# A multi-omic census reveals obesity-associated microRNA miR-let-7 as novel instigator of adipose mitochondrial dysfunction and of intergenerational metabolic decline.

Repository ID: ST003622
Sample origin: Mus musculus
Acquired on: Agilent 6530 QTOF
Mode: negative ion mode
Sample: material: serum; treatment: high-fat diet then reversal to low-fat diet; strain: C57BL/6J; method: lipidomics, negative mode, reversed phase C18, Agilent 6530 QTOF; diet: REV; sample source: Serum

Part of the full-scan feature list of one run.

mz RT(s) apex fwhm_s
271.084 758 1.2e3 3
101.018 759 1.8e3 3
745.029 759 1.5e3 6
401.134 759 1.3e3 3
288.009 759 3.6e3 4
159.076 759 2.4e3 3
274.963 759 1.5e3 27
382.135 759 1.3e3 10
522.999 760 2.1e3 20
241.095 760 1.1e3 13
663.032 760 2.0e3 8
356.965 760 1.5e3 53
353.206 760 1.5e3 19
421.153 760 1.4e3 9
383.012 760 1.3e3 58
448.031 760 1.3e3 5
447.022 761 2.9e3 3
732.990 761 1.3e3 13
225.026 761 1.9e3 3
449.010 761 1.6e3 6
179.058 761 1.6e3 58
146.970 761 1.4e3 18
376.102 761 1.1e3 9
179.061 762 1.3e3 4
219.004 762 1.2e3 11
174.005 762 1.2e3 5
827.013 762 1.1e3 14
101.002 763 2.2e3 2
382.133 763 1.4e3 4
155.000 763 2.9e3 38
282.975 763 2.1e3 98
169.061 763 1.2e3 18
307.027 764 2.6e3 123
337.229 764 1.1e3 6
307.999 764 2.2e3 52
896.993 764 1.2e3 69
261.135 764 1.1e3 40
551.219 765 2.0e3 7
895.010 765 1.3e3 73
381.163 765 1.2e3 3
225.027 765 1.6e3 4
309.175 766 1.4e3 11
181.061 766 1.1e3 4
465.014 766 1.4e3 22
529.007 767 2.1e3 14
983.004 767 2.0e3 105
311.166 767 1.6e3 50
303.001 767 1.4e3 29
711.015 767 1.3e3 74
271.086 767 1.5e3 19
594.977 767 1.2e3 28
299.143 768 1.3e3 6
799.030 768 1.2e3 30
101.041 768 1.1e3 13
225.021 769 2.0e3 2
449.015 769 1.3e3 6
367.025 769 1.1e3 5
469.201 769 2.7e3 5
227.201 769 1.4e3 11
415.306 769 1.2e3 13
979.003 769 1.2e3 9
493.018 769 1.1e3 17
150.999 770 1.4e3 44
353.203 770 1.1e3 8
113.070 770 2.8e3 2
337.231 770 1.2e3 9
253.031 771 2.0e3 9
611.005 771 1.9e3 15
486.987 771 1.2e3 17
146.973 771 1.2e3 5
181.069 771 1.1e3 4
375.177 771 1.5e3 3
529.011 772 1.8e3 2
799.032 772 1.5e3 33
930.990 772 1.3e3 27
240.978 772 2.2e3 46
1101.007 772 1.2e3 9
363.246 772 1.2e3 8
594.984 773 1.2e3 3
169.059 773 1.1e3 3
241.091 773 1.1e3 2
270.089 773 1.3e3 20
793.017 773 1.1e3 3
159.076 774 2.6e3 16
769.000 774 1.3e3 10
269.246 774 1.1e3 7
421.162 774 1.1e3 3
611.008 774 1.8e3 4
520.966 776 2.3e3 73
253.029 776 1.7e3 3
410.313 776 1.2e3 54
421.154 776 1.1e3 9
792.861 776 1.1e3 9
283.031 776 3.0e3 14
629.019 776 1.4e3 73
551.219 777 2.2e3 7
102.934 777 1.2e3 27
483.133 777 1.2e3 22
197.962 777 1.5e3 77
560.991 777 1.5e3 33
469.271 778 1.5e3 4
359.187 778 1.2e3 4
776.613 778 1.1e3 39
724.996 778 1.7e3 135
611.001 779 2.0e3 7
531.011 779 1.5e3 7
814.994 779 1.5e3 74
146.969 779 1.4e3 10
299.142 779 1.2e3 5
138.020 779 1.2e3 25
241.092 779 1.2e3 14
857.014 779 1.2e3 15
504.994 780 1.8e3 4
422.991 780 1.4e3 69
711.019 780 1.3e3 39
449.015 780 1.3e3 7
856.999 780 1.1e3 3
253.033 781 2.0e3 6
486.989 781 1.3e3 18
374.993 782 1.4e3 11
102.933 782 1.3e3 6
225.024 782 2.2e3 32
311.169 782 1.5e3 4
198.043 782 1.2e3 14
478.991 782 1.1e3 11
256.234 783 1.6e3 12
487.309 783 1.5e3 6
383.014 783 1.2e3 10
203.100 783 1.2e3 20
808.978 783 1.1e3 17
375.178 783 1.6e3 41
438.970 784 2.1e3 6
1079.983 784 1.8e3 137
613.008 784 1.8e3 16
198.037 784 1.3e3 8
238.999 784 1.2e3 21
390.001 784 3.1e3 75
604.999 784 1.9e3 60
212.098 784 1.5e3 22
142.115 784 1.4e3 3
415.305 784 1.3e3 24
551.291 784 1.2e3 7
896.999 785 1.2e3 23
551.215 785 2.3e3 6
220.999 785 1.5e3 9
139.006 785 1.4e3 26
384.174 785 1.1e3 25
179.059 786 1.4e3 39
1094.984 786 1.2e3 14
181.069 786 1.4e3 9
169.058 786 1.3e3 5
337.230 786 1.1e3 16
253.031 787 1.8e3 10
538.025 787 1.1e3 12
283.033 787 2.9e3 21
522.997 787 1.8e3 14
581.393 787 1.3e3 46
100.998 788 2.3e3 25
271.085 788 1.9e3 22
170.007 788 1.4e3 53
609.995 788 1.3e3 61
401.132 788 1.3e3 6
373.201 788 1.4e3 19
256.237 789 1.7e3 3
382.134 789 1.6e3 28
269.245 789 1.2e3 4
921.028 789 1.5e3 73
895.015 789 1.4e3 16
449.021 790 1.4e3 8
857.008 790 1.2e3 14
478.986 790 1.2e3 9
447.010 791 2.6e3 5
1037.019 791 2.4e3 46
363.983 791 1.2e3 15
417.035 791 2.9e3 212
449.016 791 1.5e3 2
527.993 791 1.2e3 35
200.972 791 1.2e3 6
146.969 792 1.7e3 18
958.980 792 1.3e3 48
202.033 792 1.2e3 8
423.123 792 1.2e3 10
611.005 793 2.2e3 22
256.234 793 1.7e3 7
282.251 793 1.7e3 33
523.001 793 1.9e3 17
642.994 793 1.5e3 14
881.026 793 1.2e3 108
301.007 794 1.6e3 48
233.029 794 1.3e3 83
793.011 794 1.3e3 31
353.208 794 1.2e3 19
226.979 794 1.2e3 12
775.009 794 1.6e3 69
212.098 794 1.4e3 24
568.992 794 1.3e3 27
238.997 794 1.2e3 5
745.030 795 1.7e3 47
309.175 795 1.5e3 9
1647.988 795 2.1e3 75
